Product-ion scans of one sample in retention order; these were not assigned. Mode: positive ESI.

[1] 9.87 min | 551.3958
masses: [95.0854, 131.0000, 132.0024, 133.1023, 149.0135, 167.0243, 197.1188, 263.2383, 264.2427, 319.1943, 320.1979, 337.2050, 337.2719, 338.2074, 369.3317, 374.2632, 374.7610, 393.2280]
heights: [8, 20, 5, 5, 29, 13, 28, 17, 6, 51, 14, 100, 11, 20, 6, 12, 8, 9]

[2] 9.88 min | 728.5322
masses: [131.0019, 197.1201, 243.1436, 263.2378, 319.1954, 337.2051, 337.2714, 338.2076, 374.2586, 374.7604, 375.2561, 377.2662, 378.2697, 393.2329]
heights: [3, 14, 4, 6, 6, 17, 5, 4, 31, 19, 5, 100, 10, 5]

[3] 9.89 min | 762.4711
masses: [184.0750, 185.0786, 307.2262, 333.1691, 334.1593, 335.1662, 336.1706, 337.2758, 353.1731, 367.1873, 378.1866, 408.1985, 409.2030, 411.2014, 519.2983, 759.4277, 760.4330]
heights: [14, 3, 11, 6, 19, 100, 25, 9, 4, 3, 5, 6, 8, 5, 4, 14, 11]

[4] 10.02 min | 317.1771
masses: [95.0669, 95.0888, 98.9748, 104.9994, 109.1021, 110.9782, 124.9909, 128.9884, 146.9945, 165.0481, 175.0274, 187.0307, 227.0949, 257.1012, 259.1168, 279.1203, 297.2097, 317.1796]
heights: [3, 6, 3, 4, 11, 7, 4, 8, 3, 4, 5, 3, 5, 4, 3, 4, 4, 100]

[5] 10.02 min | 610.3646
masses: [178.9782, 255.0690, 264.0811, 269.0831, 276.0797, 277.0922, 281.0845, 289.0918, 301.0884, 303.1021, 304.1163, 317.1781, 326.0947, 328.1099, 330.1252, 331.1318, 332.1458, 333.1500]
heights: [12, 20, 27, 14, 19, 13, 13, 13, 13, 31, 13, 14, 20, 16, 51, 22, 89, 100]

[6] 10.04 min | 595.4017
masses: [317.1783, 318.1830, 335.1889, 336.1911]
heights: [100, 18, 36, 7]

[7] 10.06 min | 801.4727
masses: [149.1370, 184.0734, 234.1200, 243.0834, 333.2018, 334.2062, 426.2694, 443.2499, 444.2731, 449.2400, 491.2599, 492.2640, 493.2574, 551.2803, 552.2968, 703.3904, 799.4633, 801.4750]
heights: [1, 2, 1, 1, 7, 1, 1, 1, 1, 1, 19, 6, 2, 6, 2, 1, 1, 100]

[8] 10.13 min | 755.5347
masses: [184.0735, 375.2489, 376.2531, 403.2808, 404.2840, 405.2870]
heights: [24, 100, 17, 45, 12, 3]

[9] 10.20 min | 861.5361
masses: [159.1167, 265.1005, 365.1883, 365.2325, 403.2823, 425.2189, 479.3548, 481.3658, 519.2944, 525.2250, 536.4294, 583.3097, 584.3193, 801.4692, 861.5380]
heights: [4, 5, 4, 6, 8, 5, 5, 7, 15, 5, 4, 11, 6, 8, 100]

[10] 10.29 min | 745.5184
masses: [125.0201, 375.2506, 376.2518, 393.2592, 394.2677, 403.2774]
heights: [4, 100, 19, 26, 7, 5]

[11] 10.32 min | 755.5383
masses: [184.0728, 375.2507, 376.2533, 401.2661, 402.2689, 403.2814, 404.2846]
heights: [5, 100, 24, 13, 4, 59, 11]

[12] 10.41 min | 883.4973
masses: [239.2472, 269.0626, 430.0341, 449.2934, 465.2277, 480.2958, 511.2141, 575.4225, 627.2596, 628.2616, 629.2650, 659.3548, 660.3551, 661.3640, 721.4493, 883.5033]
heights: [2, 2, 2, 2, 2, 2, 2, 2, 5, 2, 2, 5, 3, 2, 2, 100]

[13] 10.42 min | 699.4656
masses: [105.0687, 129.0726, 133.1030, 147.1158, 171.1181, 184.0742, 189.1267, 207.1378, 208.1416, 239.2360, 281.1738, 282.1803, 313.2750, 314.2781, 331.2161, 347.2499, 519.4025, 520.4075]
heights: [15, 10, 12, 33, 18, 28, 18, 47, 10, 9, 45, 26, 100, 24, 7, 11, 50, 27]

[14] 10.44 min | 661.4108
masses: [95.0877, 195.1013, 209.0755, 335.2618, 349.2103, 462.2587, 476.2708, 502.3604, 534.3159, 589.3559, 590.3524, 659.3562, 661.4150]
heights: [6, 6, 5, 6, 5, 8, 15, 5, 5, 21, 8, 6, 100]

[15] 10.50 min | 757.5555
masses: [184.0723, 379.2810, 380.2846, 401.2659, 402.2697, 403.2732]
heights: [4, 23, 6, 100, 24, 4]

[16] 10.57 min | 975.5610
masses: [260.2094, 277.2226, 335.2556, 417.1410, 424.2635, 487.7704, 519.2974, 599.2253, 674.3497, 681.3487, 682.3445, 683.3431, 697.2733, 697.3405, 813.4883, 813.5376, 971.5811, 975.5652]
heights: [3, 1, 2, 1, 1, 2, 2, 1, 2, 10, 3, 2, 2, 4, 1, 2, 1, 100]

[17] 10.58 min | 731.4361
masses: [149.1349, 184.0721, 209.0780, 225.0719, 353.1623, 374.3051, 375.2183, 375.2459, 375.3126, 377.2334, 377.2620, 379.2763, 380.2852, 401.2640, 402.2734, 453.2119, 519.2914, 731.4336]
heights: [3, 7, 4, 4, 4, 14, 4, 8, 7, 4, 8, 9, 4, 40, 9, 8, 22, 100]

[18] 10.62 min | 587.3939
masses: [98.9764, 113.0590, 201.0069, 209.1195, 218.1242, 219.0172, 301.2544, 333.2113, 357.2099, 358.2102, 361.2037, 375.2197, 376.2220, 398.2574, 398.7597, 399.2162, 417.2275, 558.0190]
heights: [6, 14, 8, 100, 39, 9, 8, 14, 24, 8, 9, 47, 9, 13, 9, 15, 17, 10]

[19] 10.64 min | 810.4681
masses: [301.2531, 315.1060, 330.1617, 331.1698, 332.1757, 349.1824, 362.1543, 363.1571, 364.1702, 372.1748, 373.1819, 374.1871, 415.1933, 433.2020, 434.2099, 492.2158, 606.4123, 607.4103]
heights: [20, 7, 27, 12, 14, 33, 13, 6, 6, 25, 100, 21, 10, 30, 13, 9, 20, 11]

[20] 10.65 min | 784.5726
masses: [125.0206, 401.2655, 402.2689, 403.2724, 404.2745, 405.2974, 406.2995]
heights: [3, 100, 66, 30, 5, 19, 5]

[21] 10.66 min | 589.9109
masses: [113.0606, 201.0085, 209.1199, 211.1161, 218.1250, 219.0175, 301.2550, 333.2084, 357.2085, 358.2129, 361.2082, 375.2198, 376.2237, 398.2575, 399.2193, 400.2222, 417.2289, 418.2344]
heights: [18, 12, 100, 11, 48, 20, 7, 11, 31, 8, 8, 62, 17, 19, 18, 8, 25, 7]

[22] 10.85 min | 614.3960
masses: [229.0629, 242.0574, 255.0691, 256.0795, 269.0786, 275.0713, 277.0871, 278.0931, 281.0801, 291.1049, 292.1083, 295.1008, 296.1008, 332.1451, 333.1501, 334.1616, 335.1653, 337.1667]
heights: [7, 7, 13, 7, 10, 16, 30, 32, 11, 7, 9, 27, 10, 19, 8, 100, 49, 17]

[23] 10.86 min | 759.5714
masses: [184.0737, 377.2653, 378.2697, 379.2810, 405.2966, 406.3004]
heights: [5, 49, 12, 11, 100, 19]

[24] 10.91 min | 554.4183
masses: [116.9808, 131.0010, 149.0118, 167.0132, 198.1263, 212.0333, 223.0488, 265.2548, 271.1560, 295.2654, 321.2082, 339.2184, 339.2904, 340.2224, 357.2320, 376.2732, 395.2325, 551.2509]
heights: [6, 11, 17, 6, 15, 5, 18, 6, 7, 6, 26, 100, 11, 21, 10, 13, 7, 10]

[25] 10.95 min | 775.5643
masses: [359.2548, 377.2665, 379.2796, 380.2882, 416.3035, 419.2769, 420.2798, 421.2777]
heights: [5, 6, 28, 8, 4, 100, 26, 4]

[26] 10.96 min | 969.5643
masses: [223.1503, 334.1712, 335.1685, 336.1767, 337.1038, 337.1727, 351.1561, 357.9587, 410.2097, 465.2221, 690.4634, 713.3433, 969.5695]
heights: [4, 7, 20, 14, 4, 10, 3, 3, 10, 3, 3, 5, 100]

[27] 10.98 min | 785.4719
masses: [105.0727, 135.1147, 171.1140, 184.0730, 275.1993, 335.2631, 401.2677, 402.2676, 403.2824, 404.2861, 405.2971, 491.2613, 492.2623, 505.3135, 507.2543, 535.2850, 536.2886, 785.4792]
heights: [3, 2, 2, 37, 6, 3, 7, 4, 31, 9, 13, 20, 7, 2, 2, 6, 5, 100]

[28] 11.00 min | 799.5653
masses: [359.2556, 401.2626, 403.2801, 404.2823, 419.2763, 420.2802, 519.2937, 521.2343]
heights: [4, 3, 51, 9, 100, 29, 9, 7]

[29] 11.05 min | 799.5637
masses: [403.2817, 404.2851, 419.2765, 420.2791, 421.2830]
heights: [32, 9, 100, 22, 4]

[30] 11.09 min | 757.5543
masses: [184.0735, 377.2651, 378.2691, 403.2813, 404.2847]
heights: [11, 48, 9, 100, 22]

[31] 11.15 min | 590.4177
masses: [98.9761, 180.1190, 189.1215, 210.1275, 219.0174, 219.1335, 321.2787, 322.2804, 335.2231, 359.2251, 360.2270, 377.2357, 378.2381, 400.2739, 400.7751, 401.2367, 402.2393, 419.2445]
heights: [11, 8, 19, 97, 17, 25, 34, 8, 14, 100, 23, 59, 12, 29, 13, 40, 8, 19]

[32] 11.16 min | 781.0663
masses: [210.1272, 400.2731, 400.7751, 401.2760, 403.2810, 404.2845]
heights: [7, 19, 10, 3, 100, 14]

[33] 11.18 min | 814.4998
masses: [278.0963, 303.2656, 332.1785, 333.1841, 351.1962, 356.1810, 364.1709, 373.2007, 374.1887, 375.1977, 376.2010, 417.2085, 418.2098, 434.2104, 435.2189, 436.2198, 494.2327, 610.4390]
heights: [5, 7, 35, 9, 9, 5, 11, 5, 42, 100, 25, 33, 7, 9, 29, 9, 7, 8]

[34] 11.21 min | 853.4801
masses: [199.0257, 283.0461, 303.2643, 325.0931, 335.1834, 337.1853, 339.1070, 349.2043, 374.1989, 375.1968, 377.1984, 403.2802, 416.2072, 435.2013, 437.2188, 438.2208, 439.2128, 440.2186]
heights: [5, 10, 8, 5, 9, 6, 9, 13, 10, 8, 13, 21, 8, 10, 100, 22, 28, 8]

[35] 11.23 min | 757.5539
masses: [125.0204, 184.0731, 377.2656, 378.2688, 403.2808, 404.2840, 405.2874]
heights: [3, 4, 79, 20, 100, 26, 4]

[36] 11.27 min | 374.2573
masses: [95.0507, 95.0844, 98.9743, 105.0677, 113.0614, 121.0629, 125.0206, 142.9984, 149.0132, 158.9956, 191.0249, 277.2522, 295.2629, 309.2177, 333.2047, 351.2209, 352.2328, 369.2292]
heights: [53, 17, 18, 15, 100, 25, 39, 18, 16, 24, 15, 22, 62, 16, 28, 65, 20, 15]

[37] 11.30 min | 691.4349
masses: [133.1025, 149.1293, 159.1177, 184.0737, 261.2271, 269.1745, 277.2571, 335.2570, 339.1466, 339.1754, 352.2434, 377.2632, 378.2759, 529.3854, 622.0483, 629.2599, 673.4530, 691.4407]
heights: [9, 14, 18, 100, 11, 23, 11, 13, 15, 22, 9, 42, 9, 13, 11, 10, 13, 15]

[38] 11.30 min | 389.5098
masses: [80.0503, 98.9780, 105.0758, 108.0435, 110.0604, 111.0448, 121.1003, 136.0105, 136.0387, 141.0658, 142.9983, 154.0506, 206.0872, 220.0945, 225.0546, 348.2885, 374.2697]
heights: [4, 4, 4, 20, 13, 4, 4, 4, 100, 4, 5, 13, 4, 4, 5, 6, 18]

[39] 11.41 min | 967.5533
masses: [195.0279, 223.1045, 267.1699, 381.3079, 659.3567, 711.3198, 712.3330, 967.5656]
heights: [4, 4, 5, 4, 8, 6, 4, 100]

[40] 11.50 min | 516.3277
masses: [121.0991, 132.0423, 134.0595, 144.0532, 160.0388, 161.0423, 178.0501, 179.0536, 196.0585, 197.0751, 223.0936, 238.0701, 239.0777, 257.2425, 257.2652]
heights: [4, 13, 33, 4, 83, 4, 100, 8, 18, 6, 4, 52, 3, 4, 4]

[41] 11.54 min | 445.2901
masses: [91.0435, 125.0190, 149.0955, 165.0938, 186.9350, 191.1090, 195.0995, 233.1563, 257.2476, 295.1945, 313.2034, 314.2097, 331.2148, 332.2224, 385.2683, 386.2782, 443.2700, 445.2908]
heights: [5, 10, 10, 9, 6, 5, 4, 5, 5, 7, 27, 7, 12, 9, 25, 6, 4, 100]

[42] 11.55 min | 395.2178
masses: [143.0000, 145.0170, 148.9624, 157.0149, 158.9957, 170.9962, 173.0106, 174.9907, 176.9871, 185.0093, 189.0056, 191.0021, 199.0012, 199.0260, 203.0204, 209.0818, 213.0414, 313.1725]
heights: [17, 26, 21, 24, 24, 25, 42, 100, 29, 24, 73, 22, 22, 35, 22, 18, 17, 18]

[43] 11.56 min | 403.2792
masses: [95.0809, 113.0589, 115.9636, 116.9739, 117.9568, 121.0985, 125.0218, 165.0901, 175.1536, 180.9823, 270.9318, 313.2072, 317.1550, 319.1418, 321.2817, 331.2177, 401.2668, 403.2801]
heights: [2, 19, 3, 3, 2, 3, 7, 3, 2, 2, 2, 3, 2, 3, 6, 3, 2, 100]

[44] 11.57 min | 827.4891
masses: [125.0186, 155.0095, 183.0422, 253.1068, 341.3020, 385.2668, 386.2742, 403.2801, 404.2841, 445.2329, 445.2920, 446.2940, 447.3006, 519.2954, 520.2883, 549.2691, 550.2661, 827.4885]
heights: [6, 4, 7, 6, 5, 29, 9, 82, 25, 6, 100, 26, 6, 11, 5, 18, 4, 88]

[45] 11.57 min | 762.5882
masses: [135.0801, 173.1322, 175.1138, 184.0721, 191.1428, 192.1466, 247.1680, 321.2064, 335.2578, 336.2603, 381.2958, 403.2811, 404.2845, 405.2915, 581.4187, 582.4243]
heights: [4, 5, 3, 8, 25, 4, 5, 7, 16, 4, 12, 100, 23, 5, 15, 4]

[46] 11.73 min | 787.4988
masses: [121.1019, 133.0986, 143.0817, 173.1358, 177.1294, 184.0732, 185.0786, 227.1289, 273.1780, 277.1864, 313.2709, 335.2549, 485.3568, 493.2629, 535.2994, 784.4723, 785.4826, 787.4884]
heights: [8, 5, 5, 5, 5, 100, 7, 7, 5, 8, 7, 11, 18, 5, 5, 17, 12, 26]

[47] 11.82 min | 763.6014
masses: [379.2814, 380.2855, 407.3125, 408.3160]
heights: [100, 22, 47, 12]

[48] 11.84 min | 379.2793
masses: [116.9819, 130.9986, 132.9962, 140.9856, 142.9993, 145.0129, 153.0209, 157.0184, 170.9955, 174.9886, 181.0507, 185.0105, 189.0049, 199.0036, 199.0265, 203.0222, 213.0435, 379.2821]
heights: [8, 13, 10, 12, 17, 9, 18, 12, 17, 24, 13, 36, 43, 12, 17, 21, 8, 100]

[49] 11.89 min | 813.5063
masses: [184.0735, 185.0421, 185.0758, 261.2242, 317.2097, 335.2682, 393.3366, 394.3360, 457.3250, 517.2792, 519.2923, 520.2953, 521.3021, 535.2886, 536.2946, 651.4720, 811.5036, 813.5128]
heights: [5, 1, 1, 1, 1, 1, 1, 1, 1, 1, 16, 4, 2, 10, 2, 1, 3, 100]

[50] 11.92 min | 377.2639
masses: [123.0776, 131.0007, 142.9987, 153.0211, 155.0035, 157.0151, 170.9950, 171.0267, 174.9890, 179.1418, 180.1464, 184.9830, 185.0096, 189.0052, 199.0266, 203.0199, 336.1790, 354.2016]
heights: [10, 12, 19, 27, 10, 12, 23, 12, 31, 100, 16, 12, 44, 46, 26, 15, 19, 12]

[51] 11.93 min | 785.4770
masses: [121.0984, 135.1157, 137.0613, 184.0738, 185.0755, 243.0852, 306.2743, 307.2266, 313.2735, 317.2089, 491.2622, 492.2618, 493.2673, 507.2534, 535.2865, 536.2924, 783.4689, 785.4805]
heights: [1, 1, 1, 12, 1, 1, 1, 2, 1, 3, 22, 5, 2, 1, 8, 2, 4, 100]

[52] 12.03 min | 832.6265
masses: [236.1613, 250.1763, 266.1716, 405.2918, 406.3004, 447.3080, 448.3090, 449.3134]
heights: [4, 12, 3, 4, 4, 100, 28, 4]

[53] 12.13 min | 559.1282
masses: [223.0628, 225.0394, 225.0616, 226.0411, 227.0418, 228.0374, 281.0540, 283.0542, 285.0128, 287.0063, 299.0600, 300.0610, 301.0604, 356.0672, 357.0661, 358.0703, 359.0672, 559.1294]
heights: [3, 5, 4, 5, 9, 3, 4, 3, 6, 3, 4, 4, 8, 4, 7, 3, 3, 100]

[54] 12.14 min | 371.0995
masses: [147.0665, 149.0428, 151.0255, 167.0549, 169.0361, 225.0422, 266.9999, 268.0017, 268.9811, 270.9798, 281.0482, 283.0327, 285.0098, 286.0087, 287.0046, 299.0630, 300.0594, 301.0620]
heights: [9, 9, 8, 19, 8, 11, 61, 10, 43, 8, 20, 32, 100, 34, 15, 47, 13, 11]

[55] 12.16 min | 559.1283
masses: [223.0636, 224.0609, 225.0436, 225.0601, 226.0458, 227.0406, 228.0425, 268.9946, 285.0094, 286.0105, 287.0080, 299.0638, 300.0643, 301.0609, 357.0663, 358.0701, 359.0634, 559.1318]
heights: [5, 2, 4, 5, 2, 2, 1, 1, 3, 2, 3, 2, 1, 5, 4, 3, 2, 100]

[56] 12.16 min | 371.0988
masses: [149.0452, 167.0562, 169.0349, 225.0432, 265.0191, 266.9996, 268.0008, 268.9781, 269.9803, 270.9757, 281.0511, 283.0313, 285.0096, 286.0102, 287.0099, 299.0613, 300.0631, 355.0684]
heights: [6, 11, 5, 5, 5, 39, 11, 33, 6, 5, 12, 16, 100, 22, 11, 42, 10, 5]

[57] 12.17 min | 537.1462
masses: [207.0321, 223.0636, 224.0638, 225.0434, 226.0446, 227.0401, 266.9978, 267.9988, 281.0508, 285.0091, 286.0104, 287.0082, 299.0614, 300.0623, 301.0603, 355.0705, 356.0704, 357.0681]
heights: [16, 68, 11, 65, 16, 8, 26, 8, 18, 100, 25, 13, 72, 19, 10, 95, 31, 15]

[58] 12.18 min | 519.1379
masses: [149.0452, 167.0536, 225.0408, 239.0931, 281.0516, 282.0501, 283.0354, 285.0287, 299.0620, 300.0599, 301.0587, 326.9593, 341.0167, 344.9760, 345.9625, 346.9748, 359.0232, 415.0368]
heights: [21, 25, 16, 9, 19, 7, 13, 6, 100, 24, 10, 9, 7, 16, 5, 9, 9, 7]

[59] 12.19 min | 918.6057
masses: [135.1193, 255.1782, 319.2411, 337.2488, 338.2578, 339.2679, 357.2791, 382.2050, 490.2976, 491.3006, 492.3041, 508.3070, 509.2989, 526.3185, 527.3063, 846.5718, 847.5748, 864.5938]
heights: [3, 4, 5, 17, 7, 4, 6, 3, 100, 36, 8, 10, 7, 10, 3, 5, 4, 4]

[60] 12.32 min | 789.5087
masses: [149.1347, 184.0734, 185.0799, 262.2564, 275.2028, 313.2704, 335.2633, 337.2690, 349.2373, 401.2681, 407.3097, 511.2880, 512.2927, 519.2996, 609.4556, 786.4819, 787.1573, 789.5167]
heights: [7, 100, 14, 5, 9, 9, 12, 8, 13, 6, 11, 15, 5, 5, 8, 5, 5, 57]

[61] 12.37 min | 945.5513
masses: [95.0894, 184.0661, 223.0851, 404.0767, 667.2875, 667.3365, 681.3517, 945.5486]
heights: [7, 8, 5, 5, 8, 19, 7, 100]

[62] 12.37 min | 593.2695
masses: [110.1068, 123.0321, 135.1167, 233.2296, 243.2057, 261.2221, 262.2179, 311.2888, 313.2696, 335.2562, 448.2116, 460.2238, 461.2254, 533.2542, 534.1931, 534.2592, 565.2759, 593.2750]
heights: [4, 4, 4, 4, 6, 12, 5, 5, 12, 7, 4, 4, 10, 84, 4, 18, 6, 100]

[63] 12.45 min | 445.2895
masses: [95.0895, 107.0841, 135.1166, 137.0957, 161.1320, 165.0903, 166.0928, 187.0029, 204.9589, 219.1783, 238.0769, 243.1737, 245.0276, 280.9801, 341.2426, 385.2736, 386.2565, 445.2954]
heights: [6, 6, 8, 6, 5, 15, 9, 5, 6, 6, 6, 6, 7, 6, 9, 15, 6, 100]

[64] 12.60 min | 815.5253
masses: [97.0976, 109.1025, 121.0970, 123.1139, 184.0750, 215.0210, 249.1429, 283.1152, 335.2616, 345.0825, 360.2233, 519.2966, 520.3051, 537.3070, 812.4914, 813.4607, 813.5331, 815.5253]
heights: [6, 6, 8, 6, 17, 6, 7, 6, 6, 6, 6, 11, 6, 24, 14, 5, 7, 100]

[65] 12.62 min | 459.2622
masses: [119.0878, 137.0958, 164.0765, 165.0917, 179.0666, 237.1095, 252.9612, 263.0462, 291.0800, 292.0835, 347.0919, 347.1398, 403.2045, 404.2048, 443.3482]
heights: [6, 7, 6, 15, 8, 6, 6, 5, 100, 18, 8, 60, 48, 17, 5]

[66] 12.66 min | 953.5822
masses: [281.0891, 281.1209, 323.1170, 697.3140, 953.5788]
heights: [6, 6, 5, 5, 100]

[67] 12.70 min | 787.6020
masses: [184.0734, 185.0658, 275.1977, 405.2992, 406.2980, 423.3077, 424.3111, 524.5095, 784.5881, 787.6129]
heights: [100, 5, 3, 72, 21, 15, 4, 4, 5, 3]

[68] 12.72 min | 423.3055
masses: [95.0857, 108.0468, 110.0567, 111.0642, 121.0643, 123.1134, 136.0399, 137.0430, 138.0482, 155.0165, 164.0357, 195.1022, 248.1279, 402.3013, 403.2987, 420.3112, 421.3098, 423.3084]
heights: [8, 12, 7, 8, 11, 6, 100, 17, 7, 5, 10, 5, 7, 4, 8, 16, 37, 37]

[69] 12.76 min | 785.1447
masses: [184.0739, 185.0765, 273.1934, 291.1921, 313.2742, 524.5069, 785.1486]
heights: [100, 5, 3, 5, 11, 3, 23]

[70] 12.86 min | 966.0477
masses: [127.0400, 261.2204, 332.1527, 335.1508, 335.2566, 336.2617, 337.1474, 381.0321, 497.3082, 498.3163, 571.2397, 659.3664, 831.4587, 832.4543, 833.4563, 961.5701, 962.5760, 963.5860]
heights: [12, 20, 23, 40, 100, 23, 13, 13, 38, 20, 18, 16, 31, 12, 16, 14, 46, 12]

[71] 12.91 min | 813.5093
masses: [184.0739, 241.1418, 317.2067, 335.2612, 336.2655, 341.1515, 403.3033, 409.3353, 423.2891, 423.3223, 519.2960, 520.2980, 521.3068, 535.2858, 536.2985, 684.4916, 811.5280, 813.5145]
heights: [11, 2, 2, 2, 2, 2, 2, 4, 2, 2, 11, 5, 2, 10, 3, 2, 3, 100]

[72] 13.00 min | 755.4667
masses: [109.0994, 184.0722, 209.0815, 265.1142, 307.2272, 335.2586, 337.1734, 344.2987, 367.3153, 405.2651, 409.3275, 423.3055, 477.2523, 491.2674, 492.2583, 505.2755, 507.2742, 755.4719]
heights: [6, 74, 8, 6, 7, 6, 6, 8, 10, 6, 16, 12, 9, 25, 7, 14, 6, 100]

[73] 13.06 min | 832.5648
masses: [81.0706, 184.0732, 261.2213, 262.2167, 262.2550, 280.2607, 313.2721, 314.2758, 317.2432, 360.2242, 404.3185, 422.3274, 423.3232, 434.2655, 573.4891, 654.4907, 672.5018, 673.4982]
heights: [5, 11, 8, 5, 26, 26, 100, 20, 5, 10, 11, 19, 16, 8, 21, 6, 24, 10]

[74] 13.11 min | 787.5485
masses: [184.0732, 185.0757, 219.1723, 275.1990, 313.2646, 395.2542, 787.5519]
heights: [100, 8, 4, 3, 3, 4, 29]

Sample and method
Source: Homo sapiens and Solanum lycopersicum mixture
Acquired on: maXis
Run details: material: mixture of human serum (NIST SRM 1950), human fecal extracts and tomato seedling extract; serum percent: 0; extract: 70/30 methanol/water, SPE Oasis HLB
Data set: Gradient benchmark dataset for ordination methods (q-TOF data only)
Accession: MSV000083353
